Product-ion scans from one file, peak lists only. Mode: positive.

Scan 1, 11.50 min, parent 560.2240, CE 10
# Large, > 10 %
560.224
# Small, ≤ 10 %
58.944,119.070,133.162,161.095,177.012,178.226,246.953,285.886,323.892,384.190,514.723,530.140,546.448

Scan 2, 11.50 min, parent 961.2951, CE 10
# Large, > 10 %
290.138,312.120,672.164
# Small, ≤ 10 %
326.889,391.332,472.986,489.126,500.940,590.964,592.199,639.105,667.107,731.101,868.255

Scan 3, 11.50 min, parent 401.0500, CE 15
# Large, > 10 %
176.981,182.012,188.981,204.976,207.138,225.017,225.111,292.992,311.002
# Small, ≤ 10 %
206.991,234.986,249.986,264.998,274.982

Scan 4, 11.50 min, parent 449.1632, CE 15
# Large, > 10 %
449.163
# Small, ≤ 10 %
90.873,181.891,189.121,209.153,253.728,273.131,282.699,313.224,403.129,409.803,421.141,436.444,437.280

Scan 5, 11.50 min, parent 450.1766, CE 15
# Large, > 10 %
199.075,213.091,274.107,330.029,349.024
# Small, ≤ 10 %
71.047,136.012,246.969,273.075,274.078,350.215,375.109,390.049,430.686

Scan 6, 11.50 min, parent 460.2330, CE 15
# Large, > 10 %
460.233
# Small, ≤ 10 %
83.117,140.853,326.094,344.103,363.175,386.111,418.978,442.107

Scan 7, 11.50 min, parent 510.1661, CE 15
# Large, > 10 %
451.129

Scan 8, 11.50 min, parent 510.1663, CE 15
# Large, > 10 %
451.129

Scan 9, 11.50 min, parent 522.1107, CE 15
# Large, > 10 %
193.086,346.078
# Small, ≤ 10 %
161.060,225.058

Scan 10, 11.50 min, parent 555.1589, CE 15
# Large, > 10 %
209.129,330.149,354.181,475.202
# Small, ≤ 10 %
219.102,220.105

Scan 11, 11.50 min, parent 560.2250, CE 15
# Large, > 10 %
384.192,560.223
# Small, ≤ 10 %
151.907,157.828,160.001,304.011,357.140,363.824,383.877,390.976,426.902,487.807,511.305

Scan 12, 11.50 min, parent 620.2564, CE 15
# Large, > 10 %
209.128,384.191,560.224
# Small, ≤ 10 %
141.937,178.214,186.091,238.967,269.160,282.265,325.246,389.977,397.250,531.907

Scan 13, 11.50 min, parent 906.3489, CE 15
# Large, > 10 %
290.139,312.121,328.086,346.097,373.144,450.122,451.191,495.181,617.217
# Small, ≤ 10 %
168.102,190.085,191.075,391.154,777.652

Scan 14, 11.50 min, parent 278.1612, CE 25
# Large, > 10 %
176.082,278.161
# Small, ≤ 10 %
177.085

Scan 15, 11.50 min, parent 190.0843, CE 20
# Large, > 10 %
149.024,166.981,167.000,190.085
# Small, ≤ 10 %
56.965,88.953,120.081,148.977,149.014,161.984,162.055,162.092,164.032,167.977

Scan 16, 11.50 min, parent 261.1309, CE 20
# Large, > 10 %
261.131

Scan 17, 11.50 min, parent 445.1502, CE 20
# Large, > 10 %
288.077,325.097,343.107,359.028,385.117,403.128,404.088
# Small, ≤ 10 %
74.096,205.015,269.105,297.100,300.077,439.845,445.149

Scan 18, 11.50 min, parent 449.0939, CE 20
# Large, > 10 %
178.225,245.069,273.131,287.080,359.101,403.090,421.101
# Small, ≤ 10 %
227.058,299.080,313.226,315.074,341.091,343.070,408.023

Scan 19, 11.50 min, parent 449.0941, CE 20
# Large, > 10 %
245.069,273.132,287.080,313.225,315.075,359.101,403.091,421.102
# Small, ≤ 10 %
209.047,227.058,299.079,312.218,341.090,343.069

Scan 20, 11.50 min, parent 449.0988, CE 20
# Large, > 10 %
245.069,273.131,287.079,359.101,403.090,421.101
# Small, ≤ 10 %
87.044,149.023,227.059,299.080,313.227,315.074,343.069,366.782

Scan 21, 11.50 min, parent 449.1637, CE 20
# Large, > 10 %
273.074,273.132,313.225,449.163
# Small, ≤ 10 %
122.932,141.096,273.110,273.158,286.353,312.217,362.199,403.090,410.070,420.877

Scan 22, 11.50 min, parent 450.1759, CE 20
# Large, > 10 %
199.075,213.091,274.107

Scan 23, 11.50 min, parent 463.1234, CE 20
# Large, > 10 %
227.058,245.069,287.080,359.101,403.091,404.088,421.102
# Small, ≤ 10 %
315.074,341.089,357.085,390.108,403.045,451.914,463.121

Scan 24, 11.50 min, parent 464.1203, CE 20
# Large, > 10 %
404.088,405.088
# Small, ≤ 10 %
178.225,288.078,300.077,404.041

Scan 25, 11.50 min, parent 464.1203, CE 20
# Large, > 10 %
404.088
# Small, ≤ 10 %
288.077,405.088

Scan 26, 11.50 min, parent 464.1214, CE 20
# Large, > 10 %
404.089
# Small, ≤ 10 %
288.076,288.136,300.077,386.078,405.091

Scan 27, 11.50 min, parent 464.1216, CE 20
# Large, > 10 %
404.089
# Small, ≤ 10 %
288.137,300.077,405.088

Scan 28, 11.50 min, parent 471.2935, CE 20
# Large, > 10 %
229.130,471.294

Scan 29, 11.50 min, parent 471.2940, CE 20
# Large, > 10 %
229.130,471.293

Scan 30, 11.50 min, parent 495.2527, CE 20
# Large, > 10 %
435.220
# Small, ≤ 10 %
319.151

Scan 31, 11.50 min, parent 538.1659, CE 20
# Large, > 10 %
404.103,538.161
# Small, ≤ 10 %
98.874,121.104,123.847,228.032,241.072,260.965,287.038,297.362,334.858,362.093,409.121,495.190

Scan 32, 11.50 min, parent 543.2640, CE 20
# Large, > 10 %
283.125,313.049,314.053
# Small, ≤ 10 %
284.128,324.121,332.068,358.047

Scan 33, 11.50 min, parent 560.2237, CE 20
# Large, > 10 %
384.191,560.223
# Small, ≤ 10 %
352.102

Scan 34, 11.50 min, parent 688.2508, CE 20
# Large, > 10 %
399.128

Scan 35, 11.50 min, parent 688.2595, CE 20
# Large, > 10 %
399.128
# Small, ≤ 10 %
290.138,312.121

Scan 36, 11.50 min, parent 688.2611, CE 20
# Large, > 10 %
399.128

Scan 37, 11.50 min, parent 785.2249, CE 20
# Large, > 10 %
290.139,374.055,416.128,496.092
# Small, ≤ 10 %
50.037,114.066,124.112,168.102,244.833,246.964,260.278,383.033,761.458

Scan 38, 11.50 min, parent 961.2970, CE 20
# Large, > 10 %
290.139,469.093
# Small, ≤ 10 %
178.227

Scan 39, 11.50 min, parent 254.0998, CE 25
# Large, > 10 %
83.085,84.959,85.027,130.064,141.015,142.017,154.083,160.027,193.018,213.044,213.923,216.041,231.054,254.100

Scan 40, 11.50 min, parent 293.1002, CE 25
# Large, > 10 %
293.100
# Small, ≤ 10 %
130.917,137.060,145.049,149.024,195.910,204.976,223.905,229.039,241.916,247.132,249.042,251.899,275.128

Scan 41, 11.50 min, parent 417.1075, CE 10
# Large, > 10 %
417.107
# Small, ≤ 10 %
241.105,241.118,259.085,357.086,371.228,372.231

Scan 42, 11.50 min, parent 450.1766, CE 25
# Large, > 10 %
199.076,213.091,274.107
# Small, ≤ 10 %
273.131,274.135,450.171

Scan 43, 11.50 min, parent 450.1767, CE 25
# Large, > 10 %
199.076,213.091,273.130,274.107,274.134
# Small, ≤ 10 %
136.889,230.814,273.075,274.038,275.073,290.326,330.028,412.898

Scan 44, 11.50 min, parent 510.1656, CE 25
# Large, > 10 %
451.129
# Small, ≤ 10 %
317.071

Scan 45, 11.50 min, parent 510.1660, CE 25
# Large, > 10 %
451.129
# Small, ≤ 10 %
178.229,317.070

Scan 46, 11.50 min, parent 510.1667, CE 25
# Large, > 10 %
317.070,451.129
# Small, ≤ 10 %
241.072,273.045,407.103

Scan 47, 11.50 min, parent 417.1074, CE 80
# Large, > 10 %
56.965,145.017,171.033,189.044
# Small, ≤ 10 %
90.948,91.054,105.869,115.007,127.006,137.027,157.017,163.028,270.919

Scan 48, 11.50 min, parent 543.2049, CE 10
# Large, > 10 %
543.204
# Small, ≤ 10 %
66.056,101.104,129.860,148.061,311.868,313.714,336.007,435.170,466.906,469.678,534.699,538.052

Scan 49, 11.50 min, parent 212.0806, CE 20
# Large, > 10 %
139.052,152.060,161.065,174.073,183.078,212.081
# Small, ≤ 10 %
146.041,159.049,168.055,190.068

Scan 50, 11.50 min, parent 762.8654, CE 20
# Large, > 10 %
70.065,168.102,268.130,290.139,300.155,424.219,470.225,521.274,567.278
# Small, ≤ 10 %
203.102,254.150,312.121,367.196,417.109

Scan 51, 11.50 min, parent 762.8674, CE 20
# Large, > 10 %
70.065,203.103,268.129,290.138,300.155,301.159,424.219,470.224,521.272,567.278
# Small, ≤ 10 %
178.227,367.199,425.223,535.250

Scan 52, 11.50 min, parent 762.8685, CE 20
# Large, > 10 %
70.065,178.225,203.103,300.155,367.198,417.108,424.219,470.226,521.272
# Small, ≤ 10 %
254.150,268.129,357.177,425.223,567.279

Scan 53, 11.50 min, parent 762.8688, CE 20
# Large, > 10 %
70.065,203.103,268.129,300.155,301.158,424.219,470.224,521.273
# Small, ≤ 10 %
178.227,254.150,290.138,367.198,425.222,567.276

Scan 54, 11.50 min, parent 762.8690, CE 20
# Large, > 10 %
70.065,203.103,268.129,300.155,301.159,424.219,470.224,521.272,567.278
# Small, ≤ 10 %
254.150,367.198,396.225,417.107,425.224

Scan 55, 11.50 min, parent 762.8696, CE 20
# Large, > 10 %
70.065,203.103,268.129,300.155,424.220,470.225,521.273,567.277
# Small, ≤ 10 %
254.150,301.159,357.177,367.197,415.091,661.821

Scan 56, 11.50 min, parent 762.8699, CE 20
# Large, > 10 %
70.065,203.103,268.129,300.156,424.218,470.225,521.271,567.281
# Small, ≤ 10 %
186.215,197.957,342.160,367.199,482.165,755.373

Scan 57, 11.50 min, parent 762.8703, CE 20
# Large, > 10 %
70.065,168.102,203.102,268.129,290.139,300.155,367.198,424.219,470.225,521.273,567.277
# Small, ≤ 10 %
254.150,417.109,425.222

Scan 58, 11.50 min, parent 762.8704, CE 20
# Large, > 10 %
70.065,203.102,268.129,290.139,300.156,417.107,424.219,521.272
# Small, ≤ 10 %
168.102,254.150,312.120,367.198,396.224,470.225

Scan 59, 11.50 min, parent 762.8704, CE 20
# Large, > 10 %
70.065,203.103,268.130,300.156,301.158,417.107,424.219,470.224,521.273,567.279
# Small, ≤ 10 %
290.140,367.199,396.223,425.223

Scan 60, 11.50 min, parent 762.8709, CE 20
# Large, > 10 %
70.065,203.103,268.130,300.156,424.219,470.225,521.272
# Small, ≤ 10 %
325.151,367.199,399.126,417.108,425.222,434.108,567.280

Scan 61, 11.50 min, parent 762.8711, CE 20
# Large, > 10 %
70.065,268.129,300.156,424.219,470.225,521.272
# Small, ≤ 10 %
82.945,203.103,254.150,357.178,382.415,396.222,472.155,522.270

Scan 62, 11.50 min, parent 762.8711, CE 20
# Large, > 10 %
70.065,203.103,300.156,301.159,424.219,470.225,521.271,567.278
# Small, ≤ 10 %
254.149,268.130,367.198,396.224,417.108,425.223

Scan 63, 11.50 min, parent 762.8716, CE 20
# Large, > 10 %
70.065,300.156,417.108,424.219,470.226,521.272
# Small, ≤ 10 %
268.130,367.198,415.097,425.225,446.943,567.279,573.542,655.613

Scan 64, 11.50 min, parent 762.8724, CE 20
# Large, > 10 %
70.065,203.103,300.156,417.109,424.219,470.225,521.273
# Small, ≤ 10 %
193.020,246.869,254.151,301.160,357.177,567.281,728.750

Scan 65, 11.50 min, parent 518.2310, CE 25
# Large, > 10 %
276.159
# Small, ≤ 10 %
364.174

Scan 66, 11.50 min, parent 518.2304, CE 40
# Large, > 10 %
276.159,395.208
# Small, ≤ 10 %
98.061,291.067

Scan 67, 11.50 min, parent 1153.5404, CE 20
# Large, > 10 %
216.098,273.119,286.176,344.156,381.213,456.245,457.248
# Small, ≤ 10 %
188.103,316.162,326.145,327.130,353.218

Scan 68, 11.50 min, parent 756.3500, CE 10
# Large, > 10 %
173.092
# Small, ≤ 10 %
174.096,286.177,756.348

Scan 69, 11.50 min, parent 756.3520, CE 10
# Large, > 10 %
173.092
# Small, ≤ 10 %
174.096,756.353

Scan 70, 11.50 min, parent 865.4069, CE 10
# Large, > 10 %
344.156,456.245,457.248
# Small, ≤ 10 %
178.229,216.098,286.176,347.306,381.212,388.013,437.890,456.280,584.751,846.905,865.403

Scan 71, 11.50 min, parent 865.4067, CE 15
# Large, > 10 %
216.098,273.119,286.177,344.156,456.246,457.249
# Small, ≤ 10 %
188.103,213.023,256.280,284.065,339.168,381.214,399.655,551.258

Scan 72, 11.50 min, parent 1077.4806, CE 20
# Large, > 10 %
189.087
# Small, ≤ 10 %
86.060,190.091,260.125,270.290,334.689,503.069,898.623

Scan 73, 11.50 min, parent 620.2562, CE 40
# Large, > 10 %
148.112,176.071,339.170,384.191
# Small, ≤ 10 %
255.112

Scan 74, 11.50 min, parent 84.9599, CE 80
# Large, > 10 %
56.965

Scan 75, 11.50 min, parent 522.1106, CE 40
# Large, > 10 %
133.065,161.060,193.086
# Small, ≤ 10 %
105.070,193.032

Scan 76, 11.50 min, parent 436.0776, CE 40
# Large, > 10 %
171.993,189.006,190.003,260.045
# Small, ≤ 10 %
163.988,170.995,260.128

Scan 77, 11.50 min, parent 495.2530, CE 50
# Large, > 10 %
435.220

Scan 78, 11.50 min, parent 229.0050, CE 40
# Large, > 10 %
115.982,158.988
# Small, ≤ 10 %
56.965,116.966,128.986,140.978,168.972

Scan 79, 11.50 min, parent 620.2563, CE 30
# Large, > 10 %
384.191,560.222
# Small, ≤ 10 %
148.111,176.070,352.102

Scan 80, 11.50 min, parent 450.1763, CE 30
# Large, > 10 %
199.075,213.091
# Small, ≤ 10 %
273.131,274.107,274.134,274.145

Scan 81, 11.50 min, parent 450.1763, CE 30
# Large, > 10 %
199.076,213.091
# Small, ≤ 10 %
273.132,274.107,274.135

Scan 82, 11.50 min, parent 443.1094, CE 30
# Large, > 10 %
159.008,178.228,187.003,194.925,195.008,205.014,213.018,214.998,233.009,267.121,267.157
# Small, ≤ 10 %
251.019,254.925,275.019

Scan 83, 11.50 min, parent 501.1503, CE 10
# Large, > 10 %
201.054,210.076,302.065,351.086,426.118,427.121,501.150
# Small, ≤ 10 %
256.060,323.091,325.107,352.089,398.123,400.139

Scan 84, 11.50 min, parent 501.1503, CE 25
# Large, > 10 %
201.054,210.076,256.060,302.065,323.091,325.107,351.086
# Small, ≤ 10 %
137.059,202.057,257.063,307.096,324.094,352.090,380.113

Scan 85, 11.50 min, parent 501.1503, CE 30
# Large, > 10 %
137.059,201.054,210.076,256.060,323.091,325.107,351.086
# Small, ≤ 10 %
164.070,202.057,257.063,307.096,324.095,352.090,380.113

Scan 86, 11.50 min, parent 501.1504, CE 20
# Large, > 10 %
201.054,210.076,256.060,302.065,323.091,325.107,351.086,380.113,426.118
# Small, ≤ 10 %
202.057,257.063,284.055,324.094,352.090

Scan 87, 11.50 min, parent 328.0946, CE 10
# Large, > 10 %
328.095
# Small, ≤ 10 %
89.060,133.086,134.089,177.112,206.058,224.059,283.176,311.170

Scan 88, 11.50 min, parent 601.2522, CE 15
# Large, > 10 %
312.121

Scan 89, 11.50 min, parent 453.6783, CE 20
# Large, > 10 %
124.112,168.102,248.094,290.139,291.142,309.112,328.086,373.144,450.123
# Small, ≤ 10 %
346.096,391.154

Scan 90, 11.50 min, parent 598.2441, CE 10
# Large, > 10 %
290.139,453.678,454.180

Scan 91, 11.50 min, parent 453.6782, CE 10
# Large, > 10 %
290.139,309.112,453.678
# Small, ≤ 10 %
168.102,291.142,450.123

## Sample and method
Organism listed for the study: Homo sapiens
Study: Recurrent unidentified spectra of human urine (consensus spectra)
